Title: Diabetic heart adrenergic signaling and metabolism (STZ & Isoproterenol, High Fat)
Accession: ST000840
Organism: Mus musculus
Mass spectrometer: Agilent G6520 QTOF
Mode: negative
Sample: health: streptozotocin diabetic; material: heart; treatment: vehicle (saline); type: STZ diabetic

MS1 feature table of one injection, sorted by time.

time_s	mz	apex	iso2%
2010	818.512	1.2e3	-
2010	232.911	1.1e3	-
2010	818.600	9.5e2	-
2011	817.596	1.1e3	-
2012	593.548	8.5e2	-
2013	330.965	8.4e2	-
2014	899.536	1.6e3	-
2015	699.503	8.6e2	-
2017	874.511	9.4e2	-
2019	331.251	1.4e3	-
2019	675.466	9.8e2	-
2020	702.468	1.2e3	-
2021	895.586	8.3e2	-
2022	248.960	1.3e3	-
2022	422.211	8.8e2	-
2024	870.559	2.0e3	-
2024	331.255	1.1e3	-
2025	794.540	1.3e3	-
2025	819.572	1.2e3	-
2025	465.110	1.2e3	-
2025	247.036	1.1e3	-
2025	120.029	8.5e2	-
2026	289.046	9.0e2	-
2026	795.564	8.9e2	-
2026	232.913	8.3e2	-
2028	899.531	1.3e3	-
2028	232.990	8.7e2	-
2029	818.601	9.5e2	-
2031	329.236	1.6e3	-
2032	198.943	1.3e3	-
2033	233.032	1.1e3	-
2035	675.478	1.3e3	-
2035	702.470	1.2e3	-
2041	285.085	1.0e3	-
2047	698.504	9.9e2	-
2048	232.912	8.3e2	-
2049	794.542	1.4e3	-
2053	208.059	9.3e2	-
2055	846.560	9.0e2	-
2060	672.508	1.7e3	-
2060	795.560	1.0e3	-
2061	820.576	9.8e2	-
2062	817.596	1.3e3	-
2063	465.108	1.2e3	-
2066	233.029	1.2e3	-
2066	230.971	8.7e2	-
2068	702.475	9.5e2	-
2069	817.608	1.3e3	-
2071	794.543	1.1e3	-
2074	285.087	1.1e3	-
2076	817.600	1.1e3	-
2081	208.061	8.4e2	-
2082	794.530	1.4e3	-
2082	817.605	1.2e3	-
2094	698.512	9.4e2	-
